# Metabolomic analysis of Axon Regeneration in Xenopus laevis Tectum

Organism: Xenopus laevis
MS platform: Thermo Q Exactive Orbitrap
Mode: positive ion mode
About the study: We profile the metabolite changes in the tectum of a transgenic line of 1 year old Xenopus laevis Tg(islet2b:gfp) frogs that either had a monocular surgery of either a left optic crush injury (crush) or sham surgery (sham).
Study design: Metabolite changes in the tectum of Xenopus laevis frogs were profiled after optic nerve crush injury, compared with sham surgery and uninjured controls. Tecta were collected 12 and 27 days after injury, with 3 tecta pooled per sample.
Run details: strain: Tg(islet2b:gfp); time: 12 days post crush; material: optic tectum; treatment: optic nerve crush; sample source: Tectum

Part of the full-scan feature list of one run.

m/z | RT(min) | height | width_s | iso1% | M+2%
123.0791 | 1.16 | 7.3e5 | 5 | - | -
81.0452 | 1.16 | 7.1e5 | 5 | - | -
479.3580 | 1.16 | 7.0e5 | 5 | 26 | -
473.3437 | 1.16 | 7.0e5 | 5 | - | -
326.3772 | 1.16 | 7.0e5 | 5 | - | -
449.2862 | 1.16 | 7.0e5 | 5 | - | -
312.2889 | 1.16 | 6.8e5 | 5 | - | -
547.3593 | 1.16 | 6.8e5 | 5 | 35 | -
533.3439 | 1.16 | 6.8e5 | 5 | 26 | -
459.3280 | 1.16 | 6.6e5 | 5 | - | -
527.2735 | 1.16 | 6.5e5 | 5 | - | -
729.4168 | 1.16 | 6.4e5 | 5 | - | -
591.3853 | 1.16 | 6.4e5 | 6 | - | -
581.3647 | 1.16 | 6.3e5 | 5 | 31 | -
87.0921 | 1.16 | 6.1e5 | 5 | - | -
509.2864 | 1.16 | 6.0e5 | 6 | - | -
429.3177 | 1.16 | 6.0e5 | 5 | - | -
132.0030 | 1.16 | 6.0e5 | 5 | - | -
621.3962 | 1.16 | 6.0e5 | 5 | - | -
525.2870 | 1.16 | 6.0e5 | 5 | - | -
543.2473 | 1.16 | 5.8e5 | 5 | - | -
340.3202 | 1.16 | 5.8e5 | 6 | - | -
270.2785 | 1.16 | 5.8e5 | 5 | - | -
104.1090 | 1.16 | 5.7e5 | 5 | - | -
407.1668 | 1.16 | 5.5e5 | 6 | - | -
394.3517 | 1.16 | 5.4e5 | 13 | - | -
303.1407 | 1.16 | 5.4e5 | 6 | - | -
608.3836 | 1.16 | 5.3e5 | 5 | - | -
533.3863 | 1.16 | 5.3e5 | 12 | - | -
330.3147 | 1.16 | 5.2e5 | 8 | - | -
219.0946 | 1.16 | 5.2e5 | 4 | - | -
430.2635 | 1.16 | 5.1e5 | 10 | - | -
503.3332 | 1.16 | 5.1e5 | 5 | 33 | -
495.2189 | 1.16 | 5.1e5 | 4 | - | -
155.1442 | 1.16 | 5.0e5 | 6 | - | -
451.1929 | 1.16 | 5.0e5 | 8 | - | -
386.2374 | 1.16 | 5.0e5 | 10 | - | -
474.2898 | 1.16 | 5.0e5 | 9 | - | -
401.2865 | 1.16 | 5.0e5 | 5 | - | -
445.3124 | 1.16 | 4.9e5 | 5 | - | -
519.3281 | 1.16 | 4.9e5 | 5 | - | -
483.2473 | 1.16 | 4.9e5 | 5 | - | -
531.3855 | 1.16 | 4.8e5 | 5 | - | -
577.3701 | 1.16 | 4.7e5 | 5 | 38 | -
414.2143 | 1.16 | 4.7e5 | 6 | - | -
569.3130 | 1.16 | 4.6e5 | 6 | - | -
100.1124 | 1.16 | 4.6e5 | 5 | - | -
188.1641 | 1.16 | 4.5e5 | 12 | - | -
481.2034 | 1.16 | 4.5e5 | 6 | - | -
635.4117 | 1.16 | 4.5e5 | 6 | - | -
517.3699 | 1.16 | 4.5e5 | 5 | - | -
475.3021 | 1.16 | 4.4e5 | 5 | - | -
399.3073 | 1.16 | 4.3e5 | 9 | - | -
571.2995 | 1.16 | 4.3e5 | 5 | - | -
368.3514 | 1.16 | 4.3e5 | 8 | - | -
719.3514 | 1.16 | 4.3e5 | 15 | - | -
549.3387 | 1.16 | 4.2e5 | 4 | - | -
121.9744 | 1.16 | 4.1e5 | 6 | - | -
333.1511 | 1.16 | 4.1e5 | 5 | - | -
374.3408 | 1.16 | 4.1e5 | 6 | - | -
363.1405 | 1.16 | 4.1e5 | 12 | - | -
302.2836 | 1.16 | 4.0e5 | 6 | - | -
483.4072 | 1.16 | 4.0e5 | 9 | - | -
393.1511 | 1.16 | 3.9e5 | 6 | - | -
489.3179 | 1.16 | 3.9e5 | 6 | - | -
380.3361 | 1.16 | 3.9e5 | 6 | - | -
146.9800 | 1.16 | 3.8e5 | 8 | - | -
673.3393 | 1.16 | 3.8e5 | 6 | - | -
503.3541 | 1.16 | 3.8e5 | 5 | - | -
377.1772 | 1.16 | 3.8e5 | 6 | - | -
563.3547 | 1.16 | 3.7e5 | 4 | - | -
717.3656 | 1.16 | 3.7e5 | 7 | - | -
505.3123 | 1.16 | 3.7e5 | 6 | - | -
366.3205 | 1.16 | 3.7e5 | 5 | - | -
331.2082 | 1.16 | 3.6e5 | 5 | - | -
615.3256 | 1.16 | 3.6e5 | 5 | - | -
150.1275 | 1.16 | 3.6e5 | 6 | - | -
271.2738 | 1.16 | 3.5e5 | 6 | - | -
81.9883 | 1.16 | 3.4e5 | 3 | - | -
358.2425 | 1.16 | 3.4e5 | 10 | - | -
561.3960 | 1.16 | 3.4e5 | 6 | - | -
525.2295 | 1.16 | 3.3e5 | 4 | - | -
385.2914 | 1.16 | 3.3e5 | 8 | - | -
669.4166 | 1.16 | 3.3e5 | 5 | - | -
696.4360 | 1.16 | 3.3e5 | 7 | - | -
371.2758 | 1.16 | 3.3e5 | 8 | - | -
368.4242 | 1.16 | 3.3e5 | 7 | - | -
91.0545 | 1.16 | 3.2e5 | 5 | - | -
607.3808 | 1.16 | 3.2e5 | 5 | - | -
465.2601 | 1.16 | 3.2e5 | 5 | - | -
268.2111 | 1.16 | 3.2e5 | 5 | - | -
319.1356 | 1.16 | 3.2e5 | 4 | - | -
709.4479 | 1.16 | 3.2e5 | 5 | - | -
665.4222 | 1.16 | 3.2e5 | 4 | - | -
679.4380 | 1.16 | 3.1e5 | 6 | - | -
547.3803 | 1.16 | 3.1e5 | 5 | - | -
575.4113 | 1.16 | 3.1e5 | 9 | - | -
589.2703 | 1.16 | 3.1e5 | 4 | - | -
405.2601 | 1.16 | 3.0e5 | 6 | - | -
742.4483 | 1.16 | 2.9e5 | 12 | 35 | -
421.2033 | 1.16 | 2.9e5 | 7 | - | -
461.2707 | 1.16 | 2.8e5 | 6 | - | -
569.2559 | 1.16 | 2.7e5 | 5 | - | -
633.2960 | 1.16 | 2.7e5 | 8 | - | -
489.3384 | 1.16 | 2.6e5 | 5 | - | -
433.2402 | 1.16 | 2.6e5 | 12 | - | -
465.2296 | 1.16 | 2.5e5 | 10 | - | -
613.3396 | 1.16 | 2.5e5 | 6 | - | -
461.3472 | 1.16 | 2.5e5 | 14 | - | -
435.2191 | 1.16 | 2.5e5 | 6 | - | -
619.4376 | 1.16 | 2.5e5 | 6 | - | -
376.2581 | 1.16 | 2.5e5 | 4 | - | -
258.2784 | 1.16 | 2.4e5 | 10 | - | -
452.3207 | 1.16 | 2.4e5 | 4 | - | -
605.4219 | 1.16 | 2.4e5 | 4 | - | -
439.3813 | 1.16 | 2.4e5 | 4 | - | -
308.2425 | 1.16 | 2.4e5 | 10 | - | -
703.3777 | 1.16 | 2.4e5 | 8 | - | -
101.1076 | 1.16 | 2.3e5 | 7 | - | -
459.3071 | 1.16 | 2.3e5 | 7 | - | -
301.0744 | 1.16 | 2.3e5 | 8 | - | -
314.2164 | 1.16 | 2.3e5 | 10 | - | -
533.3647 | 1.16 | 2.1e5 | 6 | - | -
387.0861 | 1.16 | 2.1e5 | 4 | - | -
416.2842 | 1.16 | 2.1e5 | 5 | - | -
312.3617 | 1.16 | 2.1e5 | 7 | - | -
140.0679 | 1.16 | 2.1e5 | 10 | - | -
516.2933 | 1.16 | 2.1e5 | 5 | - | -
452.3933 | 1.16 | 2.0e5 | 12 | - | -
713.4429 | 1.16 | 2.0e5 | 4 | - | -
509.2558 | 1.16 | 2.0e5 | 5 | - | -
195.1489 | 1.16 | 2.0e5 | 4 | - | -
94.0655 | 1.16 | 2.0e5 | 9 | - | -
577.3910 | 1.16 | 1.9e5 | 6 | - | -
319.1719 | 1.16 | 1.9e5 | 8 | - | -
90.9770 | 1.16 | 1.8e5 | 8 | - | -
472.3620 | 1.16 | 1.7e5 | 13 | - | -
562.3417 | 1.16 | 1.7e5 | 12 | - | -
426.3411 | 1.16 | 1.6e5 | 13 | - | -
553.2820 | 1.16 | 1.6e5 | 5 | - | -
797.5432 | 1.16 | 1.5e5 | 10 | - | -
132.1018 | 1.20 | 1.1e6 | 6 | - | -
123.0552 | 1.20 | 1.1e6 | 8 | - | -
239.1483 | 1.20 | 1.1e6 | 4 | - | -
139.1227 | 1.20 | 1.1e6 | 5 | - | -
277.1134 | 1.20 | 9.7e5 | 6 | 19 | -
141.1384 | 1.20 | 9.7e5 | 5 | - | -
228.2681 | 1.20 | 9.1e5 | 6 | - | -
328.2320 | 1.20 | 8.9e5 | 5 | - | -
119.1179 | 1.20 | 8.2e5 | 6 | - | -
522.3180 | 1.20 | 8.0e5 | 6 | 26 | 33
299.1205 | 1.20 | 7.9e5 | 12 | - | -
179.0634 | 1.20 | 7.8e5 | 6 | - | -
233.0781 | 1.20 | 7.6e5 | 5 | - | -
444.3306 | 1.20 | 7.4e5 | 6 | 21 | -
324.1504 | 1.20 | 7.4e5 | 4 | - | -
273.1665 | 1.20 | 7.2e5 | 6 | - | -
118.0863 | 1.20 | 6.9e5 | 6 | - | -
314.3045 | 1.20 | 6.8e5 | 6 | - | -
240.1800 | 1.20 | 6.8e5 | 4 | - | -
399.2497 | 1.20 | 6.8e5 | 6 | 34 | -
415.3020 | 1.20 | 5.8e5 | 6 | - | -
153.1383 | 1.20 | 5.8e5 | 7 | - | -
242.2836 | 1.20 | 5.7e5 | 6 | - | -
173.1071 | 1.20 | 5.6e5 | 4 | - | -
698.4221 | 1.20 | 5.6e5 | 14 | 40 | -
342.2113 | 1.20 | 5.2e5 | 6 | - | -
477.3425 | 1.20 | 5.0e5 | 7 | - | -
111.0918 | 1.20 | 4.9e5 | 6 | - | -
208.1175 | 1.20 | 4.9e5 | 5 | - | -
337.1455 | 1.20 | 4.7e5 | 6 | - | -
347.1667 | 1.20 | 4.5e5 | 6 | - | -
391.1927 | 1.20 | 4.5e5 | 5 | - | -
402.2322 | 1.20 | 4.5e5 | 5 | - | -
625.3908 | 1.20 | 4.4e5 | 6 | - | -
478.2917 | 1.20 | 4.4e5 | 10 | - | -
366.2912 | 1.20 | 4.2e5 | 6 | - | -
313.3204 | 1.20 | 4.0e5 | 6 | - | -
285.3274 | 1.20 | 3.8e5 | 7 | - | -
338.2600 | 1.20 | 3.8e5 | 6 | - | -
196.2055 | 1.20 | 3.8e5 | 6 | - | -
127.1229 | 1.20 | 3.8e5 | 9 | - | -
182.1900 | 1.20 | 3.7e5 | 5 | - | -
363.1616 | 1.20 | 3.6e5 | 6 | - | -
251.1848 | 1.20 | 3.5e5 | 5 | - | -
202.1798 | 1.20 | 3.4e5 | 4 | - | -
328.1957 | 1.20 | 3.4e5 | 10 | - | -
285.2894 | 1.20 | 3.3e5 | 6 | - | -
342.1010 | 1.20 | 3.2e5 | 6 | - | -
352.3049 | 1.20 | 3.2e5 | 6 | - | -
358.2061 | 1.20 | 3.2e5 | 7 | - | -
270.3149 | 1.20 | 3.2e5 | 6 | - | -
429.3718 | 1.20 | 3.2e5 | 4 | - | -
484.1677 | 1.20 | 3.2e5 | 4 | - | -
314.1800 | 1.20 | 3.1e5 | 4 | - | -
402.2687 | 1.20 | 3.1e5 | 10 | - | -
371.0913 | 1.20 | 3.1e5 | 10 | - | -
400.3047 | 1.20 | 3.1e5 | 5 | - | -
407.1877 | 1.20 | 3.0e5 | 5 | - | -
652.4100 | 1.20 | 2.9e5 | 6 | - | -
129.1386 | 1.20 | 2.9e5 | 6 | - | -
299.3053 | 1.20 | 2.8e5 | 6 | - | -
352.1815 | 1.20 | 2.7e5 | 4 | - | -
122.0964 | 1.20 | 2.5e5 | 12 | - | -
283.1742 | 1.20 | 2.5e5 | 5 | - | -
130.1589 | 1.20 | 2.3e5 | 7 | - | -
231.1267 | 1.20 | 2.3e5 | 13 | - | -
173.0781 | 1.20 | 2.3e5 | 5 | - | -
164.0398 | 1.20 | 2.3e5 | 4 | - | -
444.3073 | 1.20 | 2.2e5 | 14 | - | -
434.2656 | 1.20 | 2.2e5 | 7 | - | -
114.1278 | 1.20 | 2.1e5 | 5 | - | -
228.2317 | 1.20 | 1.9e5 | 6 | - | -
158.1536 | 1.20 | 1.9e5 | 7 | - | -
425.3652 | 1.20 | 1.9e5 | 14 | - | -
71.0821 | 1.20 | 1.8e5 | 4 | - | -
480.2887 | 1.20 | 1.8e5 | 9 | - | -
254.1591 | 1.20 | 1.6e5 | 5 | - | -
276.2680 | 1.20 | 1.6e5 | 10 | - | -
568.4558 | 1.20 | 1.5e5 | 10 | - | -
606.3679 | 1.20 | 1.4e5 | 5 | - | -
502.3720 | 1.20 | 1.3e5 | 10 | - | -
233.0780 | 1.29 | 1.0e6 | 7 | - | -
620.4348 | 1.29 | 9.9e5 | 8 | 38 | -
664.4609 | 1.29 | 9.0e5 | 8 | 35 | -
541.2605 | 1.29 | 8.3e5 | 7 | - | -
610.3698 | 1.29 | 7.9e5 | 8 | 36 | 31
597.3382 | 1.29 | 7.9e5 | 6 | - | -
488.3565 | 1.29 | 7.8e5 | 8 | 28 | -
520.3312 | 1.29 | 7.4e5 | 8 | 28 | -
641.3644 | 1.29 | 7.1e5 | 7 | - | -
526.4298 | 1.29 | 7.0e5 | 8 | - | -
482.4036 | 1.29 | 7.0e5 | 8 | 21 | -
553.3120 | 1.29 | 6.5e5 | 7 | - | -
654.3958 | 1.29 | 6.4e5 | 8 | 43 | 29
631.2992 | 1.29 | 6.3e5 | 6 | - | -
468.3882 | 1.29 | 6.1e5 | 7 | 20 | -
430.2422 | 1.29 | 6.0e5 | 8 | 23 | 79
685.3905 | 1.29 | 6.0e5 | 6 | - | -
522.3178 | 1.29 | 5.9e5 | 8 | - | -
585.2866 | 1.29 | 5.9e5 | 7 | - | -
493.3120 | 1.29 | 5.8e5 | 7 | - | -
481.2606 | 1.29 | 5.8e5 | 7 | - | -
556.4402 | 1.29 | 5.7e5 | 8 | 38 | -
564.3574 | 1.29 | 5.6e5 | 7 | 21 | -
512.4142 | 1.29 | 5.5e5 | 8 | - | -
708.4870 | 1.29 | 5.4e5 | 8 | 44 | -
119.1179 | 1.29 | 5.3e5 | 7 | - | -
498.3985 | 1.29 | 5.2e5 | 8 | 30 | -
479.3578 | 1.29 | 5.2e5 | 4 | - | -
537.3382 | 1.29 | 5.1e5 | 7 | - | -
460.2672 | 1.29 | 5.1e5 | 7 | - | -
675.3250 | 1.29 | 5.1e5 | 6 | 25 | -
570.4559 | 1.29 | 5.0e5 | 8 | 42 | -
484.3829 | 1.29 | 4.9e5 | 8 | - | -
398.2403 | 1.29 | 4.8e5 | 6 | - | -
483.1640 | 1.29 | 4.8e5 | 7 | 46 | -
587.2731 | 1.29 | 4.6e5 | 7 | 32 | -
440.3568 | 1.29 | 4.4e5 | 7 | - | -
87.0920 | 1.29 | 4.3e5 | 9 | - | -
542.4246 | 1.29 | 4.3e5 | 8 | - | -
416.2476 | 1.29 | 4.2e5 | 8 | - | -
629.3130 | 1.29 | 4.2e5 | 6 | - | -
608.3832 | 1.29 | 4.2e5 | 7 | - | -
509.2860 | 1.29 | 4.1e5 | 6 | - | -
430.2633 | 1.29 | 4.0e5 | 7 | - | -
592.3519 | 1.29 | 4.0e5 | 9 | 29 | -
474.2896 | 1.29 | 4.0e5 | 8 | - | -
460.2743 | 1.29 | 3.9e5 | 7 | - | -
449.2859 | 1.29 | 3.9e5 | 7 | - | -
407.1875 | 1.29 | 3.8e5 | 6 | - | -
473.3436 | 1.29 | 3.8e5 | 6 | - | -
636.3781 | 1.29 | 3.8e5 | 9 | 8 | -
487.3590 | 1.29 | 3.7e5 | 6 | - | -
543.2469 | 1.29 | 3.6e5 | 7 | - | -
415.3017 | 1.29 | 3.6e5 | 6 | - | -
394.3516 | 1.29 | 3.5e5 | 6 | - | -
591.3850 | 1.29 | 3.5e5 | 5 | - | -
454.3724 | 1.29 | 3.5e5 | 9 | - | -
443.3330 | 1.29 | 3.4e5 | 7 | - | -
347.1665 | 1.29 | 3.4e5 | 7 | - | -
477.3423 | 1.29 | 3.4e5 | 7 | - | -
372.2216 | 1.29 | 3.4e5 | 8 | - | -
358.2059 | 1.29 | 3.3e5 | 8 | - | -
342.2112 | 1.29 | 3.3e5 | 8 | - | -
146.0185 | 1.29 | 3.3e5 | 6 | - | -
581.3641 | 1.29 | 3.3e5 | 6 | - | -
525.2867 | 1.29 | 3.2e5 | 7 | - | -
527.2731 | 1.29 | 3.2e5 | 7 | - | -
630.4768 | 1.29 | 3.2e5 | 6 | - | -
410.3464 | 1.29 | 3.2e5 | 7 | - | -
407.1666 | 1.29 | 3.2e5 | 7 | - | -
752.5132 | 1.29 | 3.2e5 | 8 | 66 | -
571.2991 | 1.29 | 3.1e5 | 5 | - | -
531.3851 | 1.29 | 3.0e5 | 5 | - | -
461.3471 | 1.29 | 3.0e5 | 9 | - | -
539.2451 | 1.29 | 3.0e5 | 17 | - | -
284.3213 | 1.29 | 2.9e5 | 5 | - | -
459.3277 | 1.29 | 2.9e5 | 8 | - | -
445.3122 | 1.29 | 2.9e5 | 5 | - | -
396.3308 | 1.29 | 2.9e5 | 7 | - | -
490.3205 | 1.29 | 2.9e5 | 9 | - | -
429.3174 | 1.29 | 2.9e5 | 7 | - | -
499.2207 | 1.29 | 2.9e5 | 9 | - | -
342.1007 | 1.29 | 2.8e5 | 5 | - | -
483.2471 | 1.29 | 2.8e5 | 7 | - | -
625.3905 | 1.29 | 2.7e5 | 7 | - | -
658.5079 | 1.29 | 2.7e5 | 8 | - | -
615.3251 | 1.29 | 2.6e5 | 5 | - | -
569.2550 | 1.29 | 2.6e5 | 6 | - | -
399.2494 | 1.29 | 2.6e5 | 8 | - | -
366.2911 | 1.29 | 2.6e5 | 7 | - | -
437.1771 | 1.29 | 2.6e5 | 5 | - | -
652.4094 | 1.29 | 2.6e5 | 7 | - | -
680.4042 | 1.29 | 2.5e5 | 8 | 10 | -
453.1661 | 1.29 | 2.5e5 | 5 | - | -
363.1615 | 1.29 | 2.5e5 | 7 | - | -
616.4611 | 1.29 | 2.4e5 | 8 | - | -
285.3271 | 1.29 | 2.4e5 | 5 | - | -
391.1925 | 1.29 | 2.4e5 | 7 | - | -
659.5811 | 1.29 | 2.4e5 | 4 | - | -
150.1274 | 1.29 | 2.3e5 | 6 | - | -
659.3512 | 1.29 | 2.3e5 | 7 | - | -
333.1510 | 1.29 | 2.3e5 | 5 | - | -
314.2163 | 1.29 | 2.2e5 | 8 | - | -
722.5025 | 1.29 | 2.2e5 | 7 | - | -
495.2393 | 1.29 | 2.2e5 | 4 | - | -
401.2862 | 1.29 | 2.2e5 | 9 | - | -
467.1877 | 1.29 | 2.2e5 | 7 | - | -
517.3698 | 1.29 | 2.1e5 | 8 | - | -
213.1520 | 1.29 | 2.1e5 | 7 | - | -
786.4742 | 1.29 | 2.1e5 | 7 | - | -
481.2032 | 1.29 | 2.1e5 | 8 | - | -
451.2134 | 1.29 | 2.1e5 | 8 | - | -
562.3413 | 1.29 | 2.1e5 | 9 | - | -
380.3358 | 1.29 | 2.0e5 | 7 | - | -
569.3125 | 1.29 | 2.0e5 | 5 | - | -
561.3955 | 1.29 | 2.0e5 | 6 | - | -
634.4505 | 1.29 | 2.0e5 | 6 | - | -
511.2136 | 1.29 | 2.0e5 | 5 | - | -
615.4853 | 1.29 | 2.0e5 | 7 | - | -
268.2110 | 1.29 | 2.0e5 | 8 | - | -
674.5029 | 1.29 | 1.9e5 | 5 | - | -
319.1354 | 1.29 | 1.9e5 | 8 | - | -
516.2947 | 1.29 | 1.9e5 | 5 | - | -
400.3046 | 1.29 | 1.9e5 | 6 | - | -
475.3016 | 1.29 | 1.9e5 | 7 | - | -
387.0860 | 1.29 | 1.9e5 | 7 | - | -
270.1901 | 1.29 | 1.8e5 | 6 | - | -
314.1798 | 1.29 | 1.8e5 | 7 | - | -
377.1769 | 1.29 | 1.8e5 | 7 | - | -
371.2756 | 1.29 | 1.7e5 | 6 | - | -
400.2527 | 1.29 | 1.7e5 | 8 | - | -
810.5548 | 1.29 | 1.7e5 | 7 | - | -
540.4447 | 1.29 | 1.7e5 | 5 | - | -
405.0520 | 1.29 | 1.7e5 | 7 | - | -
503.3537 | 1.29 | 1.7e5 | 5 | - | -
504.3363 | 1.29 | 1.6e5 | 7 | - | -
732.5435 | 1.29 | 1.6e5 | 5 | - | -
766.5286 | 1.29 | 1.6e5 | 7 | - | -
366.3203 | 1.29 | 1.6e5 | 7 | - | -
435.2187 | 1.29 | 1.6e5 | 7 | - | -
423.1614 | 1.29 | 1.6e5 | 12 | - | -
465.2290 | 1.29 | 1.6e5 | 8 | - | -
575.4109 | 1.29 | 1.6e5 | 3 | - | -
590.4240 | 1.29 | 1.6e5 | 8 | - | -
71.0820 | 1.29 | 1.5e5 | 7 | - | -
529.4123 | 1.29 | 1.5e5 | 5 | - | -
509.2553 | 1.29 | 1.5e5 | 5 | - | -
548.3623 | 1.29 | 1.4e5 | 5 | - | -
573.4382 | 1.29 | 1.3e5 | 5 | - | -
472.3618 | 1.29 | 1.3e5 | 7 | - | -
226.9508 | 1.29 | 1.3e5 | 6 | - | -
434.2654 | 1.29 | 1.3e5 | 8 | - | -
356.2267 | 1.29 | 1.3e5 | 7 | - | -
466.4086 | 1.29 | 1.3e5 | 12 | - | -
584.4714 | 1.29 | 1.3e5 | 8 | - | -
533.3639 | 1.29 | 1.3e5 | 5 | - | -
645.4954 | 1.29 | 1.2e5 | 5 | - | -
788.6057 | 1.29 | 1.2e5 | 6 | - | -
473.2632 | 1.29 | 1.2e5 | 7 | - | -
452.3203 | 1.29 | 1.2e5 | 8 | - | -
746.5594 | 1.29 | 1.2e5 | 8 | - | -
840.5642 | 1.29 | 1.2e5 | 5 | - | -
628.4969 | 1.29 | 1.2e5 | 5 | - | -
619.4365 | 1.29 | 1.2e5 | 3 | - | -
558.4191 | 1.29 | 1.1e5 | 7 | - | -
447.2614 | 1.29 | 1.1e5 | 12 | - | -
148.0965 | 1.29 | 1.1e5 | 10 | - | -
89.0596 | 1.29 | 1.0e5 | 6 | - | -
505.3030 | 1.29 | 1.0e5 | 8 | - | -
776.5701 | 1.29 | 1.0e5 | 8 | - | -
772.6118 | 1.29 | 1.0e5 | 6 | - | -
860.6634 | 1.29 | 1.0e5 | 8 | - | -
439.3809 | 1.29 | 9.9e4 | 8 | - | -
429.2793 | 1.30 | 1.1e6 | 5 | - | -
437.2344 | 1.30 | 9.5e5 | 7 | 19 | -
416.2840 | 1.30 | 6.7e5 | 4 | 18 | -
385.2531 | 1.30 | 5.7e5 | 6 | - | -
698.4220 | 1.30 | 4.5e5 | 9 | - | -
